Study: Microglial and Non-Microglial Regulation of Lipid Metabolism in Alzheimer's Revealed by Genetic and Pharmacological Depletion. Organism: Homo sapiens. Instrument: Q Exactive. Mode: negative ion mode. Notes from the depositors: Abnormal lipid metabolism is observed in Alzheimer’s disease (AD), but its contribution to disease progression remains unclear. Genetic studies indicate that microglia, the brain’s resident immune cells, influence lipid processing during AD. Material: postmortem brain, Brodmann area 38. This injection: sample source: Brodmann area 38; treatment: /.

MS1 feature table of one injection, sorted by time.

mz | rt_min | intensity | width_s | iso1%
581.867 | 1.40 | 8.5e4 | 4 | -
822.572 | 1.40 | 9.2e4 | 7 | -
575.951 | 1.41 | 9.1e4 | 16 | -
983.910 | 1.41 | 6.3e4 | 3 | -
844.555 | 1.45 | 9.1e4 | 7 | -
672.875 | 1.45 | 8.6e4 | 5 | -
776.502 | 1.45 | 8.6e4 | 6 | -
721.331 | 1.46 | 6.9e4 | 3 | -
959.415 | 1.46 | 8.9e4 | 14 | -
587.365 | 1.46 | 8.1e4 | 4 | -
863.650 | 1.46 | 7.4e4 | 5 | -
908.529 | 1.47 | 7.6e4 | 9 | -
759.495 | 1.47 | 7.5e4 | 3 | -
817.928 | 1.48 | 9.1e4 | 8 | -
698.965 | 1.49 | 8.9e4 | 4 | -
867.923 | 1.49 | 6.8e4 | 5 | -
843.426 | 1.50 | 9.7e4 | 26 | -
686.851 | 1.50 | 7.9e4 | 6 | -
768.541 | 1.50 | 6.8e4 | 5 | -
970.931 | 1.51 | 1.0e5 | 8 | -
888.661 | 1.51 | 8.4e4 | 7 | -
905.510 | 1.51 | 7.5e4 | 5 | -
601.947 | 1.52 | 9.1e4 | 4 | -
678.902 | 1.52 | 8.5e4 | 4 | -
883.918 | 1.52 | 8.3e4 | 3 | -
628.905 | 1.53 | 7.8e4 | 7 | -
577.436 | 1.54 | 9.6e4 | 9 | -
724.939 | 1.54 | 9.5e4 | 5 | -
824.929 | 1.54 | 8.7e4 | 6 | -
645.906 | 1.55 | 8.6e4 | 13 | -
608.280 | 1.57 | 7.7e4 | 5 | -
789.578 | 1.58 | 9.5e4 | 6 | -
863.604 | 1.58 | 8.9e4 | 4 | -
856.923 | 1.58 | 8.9e4 | 5 | -
942.800 | 1.58 | 8.6e4 | 6 | -
950.915 | 1.58 | 7.7e4 | 3 | -
664.342 | 1.58 | 7.2e4 | 4 | -
580.267 | 1.58 | 5.9e4 | 3 | -
665.434 | 1.59 | 8.6e4 | 19 | -
936.929 | 1.60 | 8.8e4 | 3 | -
829.572 | 1.60 | 6.7e4 | 6 | -
924.919 | 1.60 | 6.5e4 | 4 | -
566.948 | 1.60 | 9.8e4 | 9 | -
858.651 | 1.60 | 6.8e4 | 5 | -
766.509 | 1.60 | 6.8e4 | 5 | -
830.585 | 1.62 | 9.8e4 | 7 | -
909.418 | 1.62 | 9.8e4 | 14 | -
752.542 | 1.62 | 6.9e4 | 3 | -
931.628 | 1.62 | 6.8e4 | 3 | -
794.525 | 1.63 | 9.7e4 | 3 | -
860.585 | 1.63 | 9.7e4 | 7 | -
880.505 | 1.63 | 9.2e4 | 14 | -
958.785 | 1.63 | 9.1e4 | 3 | -
563.518 | 1.63 | 9.0e4 | 6 | -
686.851 | 1.63 | 8.8e4 | 7 | -
905.510 | 1.63 | 8.6e4 | 4 | -
650.937 | 1.63 | 8.5e4 | 7 | -
782.490 | 1.63 | 8.1e4 | 3 | -
721.331 | 1.64 | 8.6e4 | 7 | -
575.951 | 1.65 | 8.1e4 | 3 | -
587.366 | 1.66 | 1.0e5 | 24 | -
804.531 | 1.66 | 9.0e4 | 10 | -
593.231 | 1.66 | 8.9e4 | 17 | -
826.509 | 1.66 | 7.8e4 | 21 | -
688.386 | 1.66 | 7.3e4 | 7 | -
681.468 | 1.66 | 7.0e4 | 6 | -
861.633 | 1.67 | 9.6e4 | 17 | -
820.540 | 1.67 | 8.8e4 | 7 | -
870.551 | 1.67 | 6.4e4 | 4 | -
698.966 | 1.68 | 9.4e4 | 10 | -
674.478 | 1.68 | 7.9e4 | 4 | -
968.935 | 1.68 | 7.1e4 | 5 | -
723.257 | 1.68 | 6.4e4 | 4 | -
570.335 | 1.69 | 6.6e4 | 3 | -
585.483 | 1.70 | 9.2e4 | 6 | -
791.931 | 1.70 | 8.5e4 | 9 | -
821.547 | 1.71 | 9.0e4 | 8 | -
993.416 | 1.71 | 8.3e4 | 6 | -
577.450 | 1.72 | 8.5e4 | 4 | -
608.280 | 1.74 | 6.0e4 | 4 | -
850.515 | 1.75 | 9.6e4 | 7 | -
782.490 | 1.75 | 9.5e4 | 17 | -
783.530 | 1.75 | 9.2e4 | 5 | -
724.522 | 1.75 | 7.2e4 | 4 | -
876.927 | 1.75 | 6.1e4 | 3 | -
844.555 | 1.76 | 9.3e4 | 8 | -
867.924 | 1.76 | 9.0e4 | 3 | -
870.550 | 1.76 | 8.8e4 | 2 | -
674.478 | 1.76 | 8.5e4 | 9 | -
871.562 | 1.76 | 8.4e4 | 4 | -
843.426 | 1.77 | 9.5e4 | 7 | -
871.618 | 1.77 | 9.1e4 | 15 | -
598.355 | 1.77 | 8.7e4 | 8 | -
684.581 | 1.78 | 9.2e4 | 12 | -
817.927 | 1.78 | 9.1e4 | 4 | -
700.410 | 1.80 | 8.7e4 | 16 | -
588.274 | 1.80 | 7.5e4 | 10 | -
762.514 | 1.80 | 6.6e4 | 8 | -
664.342 | 1.80 | 6.4e4 | 3 | -
781.527 | 1.81 | 1.0e5 | 3 | -
724.940 | 1.81 | 9.1e4 | 21 | -
974.823 | 1.81 | 8.7e4 | 16 | -
841.924 | 1.81 | 8.2e4 | 4 | -
757.515 | 1.81 | 7.3e4 | 4 | -
626.440 | 1.81 | 6.6e4 | 5 | -
903.598 | 1.81 | 7.1e4 | 4 | -
811.891 | 1.82 | 1.0e5 | 10 | -
858.651 | 1.82 | 1.0e5 | 19 | -
688.386 | 1.82 | 8.6e4 | 4 | -
812.654 | 1.82 | 8.4e4 | 5 | -
741.010 | 1.82 | 7.6e4 | 5 | -
753.556 | 1.82 | 7.3e4 | 17 | -
900.919 | 1.82 | 7.3e4 | 5 | -
851.519 | 1.82 | 7.0e4 | 4 | -
752.843 | 1.82 | 6.6e4 | 4 | -
936.929 | 1.85 | 8.4e4 | 13 | -
776.430 | 1.86 | 9.8e4 | 6 | -
770.563 | 1.87 | 9.6e4 | 12 | -
580.358 | 1.87 | 8.5e4 | 5 | -
825.658 | 1.87 | 7.9e4 | 5 | -
800.926 | 1.87 | 7.6e4 | 8 | -
598.355 | 1.88 | 7.6e4 | 5 | -
585.447 | 1.88 | 6.9e4 | 7 | -
844.555 | 1.89 | 9.5e4 | 11 | -
876.927 | 1.89 | 7.3e4 | 4 | -
943.796 | 1.89 | 7.1e4 | 5 | -
681.467 | 1.89 | 6.9e4 | 5 | -
871.562 | 1.90 | 7.7e4 | 7 | -
618.875 | 1.91 | 7.3e4 | 6 | -
762.515 | 1.91 | 6.9e4 | 4 | -
856.923 | 1.92 | 7.3e4 | 5 | -
729.557 | 1.93 | 9.0e4 | 4 | -
683.495 | 1.93 | 5.8e4 | 6 | -
647.611 | 1.94 | 1.0e5 | 14 | -
864.603 | 1.94 | 9.8e4 | 5 | -
699.490 | 1.94 | 8.8e4 | 8 | -
563.518 | 1.94 | 7.2e4 | 7 | -
931.629 | 1.94 | 6.4e4 | 4 | -
770.498 | 1.94 | 6.1e4 | 4 | -
726.434 | 1.95 | 9.5e4 | 10 | -
942.800 | 1.95 | 9.4e4 | 8 | -
760.436 | 1.95 | 7.4e4 | 4 | -
896.558 | 1.95 | 6.6e4 | 4 | -
958.784 | 1.95 | 6.1e4 | 5 | -
701.486 | 1.97 | 9.3e4 | 3 | -
764.003 | 1.98 | 9.2e4 | 4 | -
681.467 | 1.98 | 7.1e4 | 4 | -
588.488 | 1.98 | 6.3e4 | 4 | -
728.898 | 1.99 | 9.5e4 | 7 | -
783.530 | 1.99 | 8.8e4 | 11 | -
990.917 | 1.99 | 8.7e4 | 4 | -
579.273 | 1.99 | 8.6e4 | 7 | -
935.660 | 1.99 | 8.4e4 | 17 | -
593.231 | 2.00 | 9.7e4 | 24 | -
922.648 | 2.00 | 9.1e4 | 8 | -
905.510 | 2.00 | 8.7e4 | 9 | -
900.919 | 2.00 | 5.7e4 | 5 | -
691.522 | 2.01 | 6.9e4 | 13 | -
741.935 | 2.01 | 9.4e4 | 15 | -
821.547 | 2.01 | 9.1e4 | 14 | -
603.507 | 2.03 | 9.3e4 | 17 | -
856.563 | 2.03 | 7.9e4 | 7 | -
665.434 | 2.03 | 7.8e4 | 7 | -
628.906 | 2.03 | 5.9e4 | 5 | -
768.542 | 2.04 | 9.9e4 | 21 | -
960.926 | 2.04 | 9.4e4 | 30 | -
880.600 | 2.04 | 9.1e4 | 10 | -
708.938 | 2.04 | 8.3e4 | 8 | -
822.572 | 2.05 | 9.5e4 | 3 | -
791.931 | 2.07 | 8.6e4 | 5 | -
976.415 | 2.07 | 8.2e4 | 7 | -
607.467 | 2.07 | 7.9e4 | 7 | -
678.902 | 2.08 | 9.9e4 | 5 | -
769.528 | 2.08 | 7.4e4 | 15 | -
766.564 | 2.08 | 7.3e4 | 12 | -
587.366 | 2.09 | 9.8e4 | 14 | -
870.550 | 2.09 | 8.9e4 | 6 | -
876.928 | 2.10 | 9.6e4 | 92 | -
781.527 | 2.10 | 9.1e4 | 5 | -
723.510 | 2.11 | 7.3e4 | 3 | -
608.280 | 2.11 | 6.9e4 | 8 | -
861.633 | 2.12 | 7.6e4 | 4 | -
858.651 | 2.12 | 7.0e4 | 4 | -
752.506 | 2.13 | 9.8e4 | 8 | -
890.576 | 2.13 | 9.4e4 | 17 | -
820.541 | 2.14 | 1.0e5 | 6 | -
724.522 | 2.14 | 8.7e4 | 8 | -
890.923 | 2.14 | 7.7e4 | 5 | -
698.464 | 2.14 | 7.0e4 | 3 | -
900.919 | 2.14 | 6.6e4 | 8 | -
604.358 | 2.15 | 8.9e4 | 10 | -
738.954 | 2.15 | 8.9e4 | 12 | -
596.351 | 2.15 | 1.0e5 | 7 | -
714.996 | 2.15 | 9.8e4 | 16 | -
710.440 | 2.15 | 9.0e4 | 3 | -
905.510 | 2.15 | 8.6e4 | 5 | -
931.629 | 2.15 | 8.0e4 | 9 | -
753.556 | 2.15 | 7.9e4 | 11 | -
598.355 | 2.15 | 7.6e4 | 9 | -
780.582 | 2.15 | 7.1e4 | 7 | -
773.487 | 2.15 | 7.0e4 | 4 | -
906.652 | 2.15 | 6.8e4 | 6 | -
658.940 | 2.16 | 8.7e4 | 8 | -
665.434 | 2.16 | 7.3e4 | 9 | -
750.930 | 2.20 | 8.3e4 | 10 | -
800.926 | 2.20 | 7.8e4 | 8 | -
880.505 | 2.21 | 1.0e5 | 25 | -
876.423 | 2.21 | 9.1e4 | 15 | -
830.584 | 2.21 | 8.5e4 | 3 | -
700.478 | 2.21 | 8.0e4 | 14 | -
721.331 | 2.21 | 7.9e4 | 5 | -
630.372 | 2.21 | 7.6e4 | 7 | -
780.944 | 2.21 | 7.6e4 | 5 | -
868.942 | 2.21 | 7.0e4 | 5 | -
595.910 | 2.22 | 9.0e4 | 8 | -
863.650 | 2.22 | 9.0e4 | 10 | -
766.509 | 2.22 | 8.2e4 | 7 | -
808.562 | 2.22 | 7.6e4 | 4 | -
608.280 | 2.22 | 7.4e4 | 6 | -
820.556 | 2.22 | 7.1e4 | 6 | -
822.675 | 2.22 | 7.0e4 | 9 | -
579.273 | 2.22 | 6.9e4 | 5 | -
672.875 | 2.22 | 6.2e4 | 4 | -
724.426 | 2.22 | 5.6e4 | 5 | -
681.467 | 2.22 | 5.8e4 | 6 | -
781.528 | 2.26 | 9.8e4 | 8 | -
691.939 | 2.26 | 9.6e4 | 9 | -
918.826 | 2.27 | 9.8e4 | 6 | -
773.487 | 2.27 | 8.2e4 | 7 | -
698.464 | 2.27 | 7.8e4 | 8 | -
789.578 | 2.28 | 8.9e4 | 7 | -
617.868 | 2.28 | 7.8e4 | 5 | -
645.907 | 2.28 | 7.0e4 | 4 | -
701.486 | 2.29 | 9.1e4 | 4 | -
935.660 | 2.30 | 9.6e4 | 14 | -
856.563 | 2.30 | 9.2e4 | 20 | -
903.598 | 2.30 | 8.4e4 | 6 | -
607.467 | 2.30 | 7.5e4 | 9 | -
896.556 | 2.30 | 6.4e4 | 3 | -
762.514 | 2.31 | 1.0e5 | 10 | -
729.557 | 2.31 | 9.6e4 | 13 | -
812.654 | 2.31 | 9.6e4 | 7 | -
603.507 | 2.31 | 8.9e4 | 3 | -
826.510 | 2.31 | 7.9e4 | 16 | -
761.546 | 2.31 | 7.9e4 | 4 | -
600.488 | 2.31 | 7.8e4 | 7 | -
756.375 | 2.31 | 7.6e4 | 4 | -
880.601 | 2.31 | 7.4e4 | 10 | -
741.936 | 2.32 | 1.0e5 | 11 | -
591.946 | 2.32 | 9.2e4 | 12 | -
791.932 | 2.32 | 9.1e4 | 4 | -
724.521 | 2.32 | 8.5e4 | 6 | -
858.463 | 2.32 | 8.5e4 | 7 | -
797.509 | 2.32 | 7.1e4 | 6 | -
870.939 | 2.34 | 7.4e4 | 6 | -
968.935 | 2.35 | 9.0e4 | 16 | -
871.618 | 2.36 | 8.0e4 | 6 | -
617.366 | 2.36 | 7.7e4 | 5 | -
991.910 | 2.37 | 8.1e4 | 5 | -
738.953 | 2.37 | 6.2e4 | 6 | -
678.902 | 2.38 | 7.8e4 | 3 | -
825.659 | 2.38 | 6.9e4 | 6 | -
817.928 | 2.38 | 6.8e4 | 5 | -
863.649 | 2.39 | 9.7e4 | 9 | -
901.536 | 2.39 | 9.4e4 | 15 | -
699.490 | 2.39 | 8.6e4 | 17 | -
753.556 | 2.39 | 8.0e4 | 6 | -
598.355 | 2.39 | 8.0e4 | 9 | -
607.467 | 2.39 | 7.9e4 | 3 | -
789.578 | 2.39 | 7.7e4 | 9 | -
597.423 | 2.39 | 6.3e4 | 8 | -
658.943 | 2.40 | 7.9e4 | 6 | -
867.510 | 2.40 | 7.7e4 | 7 | -
699.974 | 2.41 | 9.8e4 | 17 | -
581.366 | 2.41 | 8.8e4 | 18 | -
770.499 | 2.41 | 7.2e4 | 8 | -
821.546 | 2.41 | 6.1e4 | 5 | -
737.437 | 2.42 | 8.7e4 | 6 | -
723.257 | 2.42 | 8.6e4 | 41 | -
741.011 | 2.42 | 7.6e4 | 4 | -
891.917 | 2.42 | 6.6e4 | 5 | -
859.925 | 2.43 | 9.9e4 | 8 | -
702.510 | 2.43 | 8.9e4 | 7 | -
593.403 | 2.43 | 8.3e4 | 12 | -
756.376 | 2.43 | 8.1e4 | 7 | -
823.575 | 2.43 | 7.9e4 | 5 | -
791.931 | 2.43 | 7.6e4 | 3 | -
587.366 | 2.43 | 7.3e4 | 10 | -
919.665 | 2.44 | 1.0e5 | 17 | -
750.930 | 2.44 | 9.5e4 | 8 | -
844.555 | 2.44 | 9.3e4 | 11 | -
762.514 | 2.44 | 8.4e4 | 9 | -
794.525 | 2.44 | 7.0e4 | 8 | -
938.824 | 2.44 | 6.6e4 | 6 | -
935.660 | 2.45 | 9.5e4 | 7 | -
778.895 | 2.45 | 9.5e4 | 8 | -
864.603 | 2.45 | 8.6e4 | 7 | -
726.434 | 2.45 | 8.2e4 | 3 | -
618.875 | 2.45 | 7.8e4 | 6 | -
752.842 | 2.45 | 7.4e4 | 12 | -
617.868 | 2.45 | 7.0e4 | 8 | -
990.916 | 2.45 | 6.2e4 | 5 | -
905.510 | 2.46 | 7.4e4 | 4 | -
856.923 | 2.46 | 6.2e4 | 3 | -
909.418 | 2.47 | 8.0e4 | 5 | -
958.784 | 2.47 | 6.9e4 | 4 | -
659.380 | 2.48 | 7.5e4 | 2 | -
863.604 | 2.48 | 7.4e4 | 7 | -
674.478 | 2.48 | 7.1e4 | 5 | -
691.939 | 2.48 | 6.6e4 | 7 | -
604.358 | 2.50 | 6.6e4 | 9 | -
817.928 | 2.50 | 5.9e4 | 5 | -
773.546 | 2.51 | 9.5e4 | 16 | -
896.557 | 2.51 | 7.8e4 | 11 | -
808.562 | 2.51 | 6.9e4 | 7 | -
583.468 | 2.51 | 5.7e4 | 4 | -
840.526 | 2.52 | 9.8e4 | 10 | -
878.489 | 2.52 | 9.3e4 | 16 | -
870.550 | 2.52 | 9.3e4 | 6 | -
931.629 | 2.52 | 9.3e4 | 7 | -
918.826 | 2.52 | 9.2e4 | 54 | -
872.530 | 2.52 | 9.1e4 | 16 | -
903.598 | 2.52 | 8.8e4 | 23 | -
893.423 | 2.52 | 8.7e4 | 4 | -
935.660 | 2.52 | 8.6e4 | 14 | -
691.522 | 2.52 | 7.5e4 | 15 | -
908.530 | 2.52 | 6.8e4 | 8 | -
864.603 | 2.52 | 6.5e4 | 15 | -
590.946 | 2.54 | 9.2e4 | 13 | -
738.954 | 2.54 | 8.8e4 | 13 | -
791.930 | 2.54 | 6.2e4 | 5 | -
708.930 | 2.55 | 8.5e4 | 6 | -
757.515 | 2.55 | 7.5e4 | 4 | -
783.531 | 2.55 | 6.7e4 | 6 | -
702.509 | 2.55 | 6.6e4 | 6 | -
588.488 | 2.56 | 7.8e4 | 15 | -
868.943 | 2.56 | 7.5e4 | 7 | -
988.835 | 2.56 | 6.0e4 | 6 | -
804.531 | 2.58 | 8.6e4 | 14 | -
737.437 | 2.58 | 6.3e4 | 4 | -
860.586 | 2.59 | 7.7e4 | 9 | -
809.663 | 2.59 | 6.0e4 | 7 | -
766.565 | 2.60 | 6.9e4 | 5 | -
617.867 | 2.61 | 7.2e4 | 5 | -
587.365 | 2.61 | 7.0e4 | 3 | -
601.947 | 2.61 | 6.9e4 | 6 | -
760.543 | 2.61 | 6.9e4 | 8 | -
823.560 | 2.61 | 6.3e4 | 10 | -
665.434 | 2.61 | 6.1e4 | 12 | -
968.935 | 2.62 | 8.0e4 | 10 | -
867.502 | 2.62 | 5.7e4 | 3 | -
770.499 | 2.64 | 9.4e4 | 15 | -
581.366 | 2.64 | 6.4e4 | 4 | -
976.920 | 2.65 | 8.0e4 | 6 | -
883.919 | 2.65 | 6.8e4 | 5 | -
870.549 | 2.65 | 6.0e4 | 9 | -
581.428 | 2.65 | 5.3e4 | 3 | -
676.437 | 2.67 | 9.6e4 | 9 | -
811.891 | 2.67 | 8.3e4 | 5 | -
575.951 | 2.67 | 6.3e4 | 3 | -
802.510 | 2.67 | 5.7e4 | 6 | -
773.546 | 2.69 | 8.9e4 | 3 | -
823.575 | 2.70 | 7.2e4 | 6 | -
870.938 | 2.70 | 7.2e4 | 16 | -
583.467 | 2.70 | 8.9e4 | 18 | -
824.929 | 2.70 | 7.8e4 | 4 | -
798.558 | 2.70 | 7.6e4 | 12 | -
844.555 | 2.70 | 7.5e4 | 9 | -
778.895 | 2.71 | 9.8e4 | 4 | -
678.902 | 2.71 | 9.8e4 | 3 | -
922.648 | 2.71 | 7.2e4 | 9 | -
844.599 | 2.72 | 7.5e4 | 7 | -
863.608 | 2.72 | 6.8e4 | 5 | -
607.467 | 2.73 | 7.1e4 | 19 | -
777.505 | 2.73 | 6.8e4 | 7 | -
938.825 | 2.74 | 9.1e4 | 18 | -
896.557 | 2.74 | 8.4e4 | 13 | -
862.646 | 2.74 | 7.2e4 | 6 | -
598.355 | 2.74 | 6.8e4 | 11 | -
780.944 | 2.74 | 5.7e4 | 4 | -
595.910 | 2.76 | 9.5e4 | 12 | -
890.924 | 2.76 | 9.0e4 | 27 | -
990.915 | 2.76 | 7.9e4 | 24 | -
878.489 | 2.77 | 9.2e4 | 5 | -
588.274 | 2.77 | 8.6e4 | 14 | -
645.906 | 2.77 | 8.4e4 | 13 | -
861.886 | 2.77 | 8.4e4 | 10 | -
603.317 | 2.77 | 8.0e4 | 6 | -
593.403 | 2.77 | 6.9e4 | 5 | -
860.586 | 2.77 | 6.8e4 | 4 | -
575.951 | 2.78 | 9.3e4 | 22 | -
762.515 | 2.78 | 8.6e4 | 16 | -
841.924 | 2.78 | 8.5e4 | 46 | -
783.926 | 2.78 | 7.5e4 | 4 | -
684.436 | 2.78 | 7.3e4 | 34 | -
919.664 | 2.78 | 6.2e4 | 7 | -
584.351 | 2.78 | 5.7e4 | 7 | -
874.924 | 2.79 | 9.4e4 | 4 | -
783.530 | 2.79 | 9.3e4 | 6 | -
587.366 | 2.79 | 7.1e4 | 5 | -
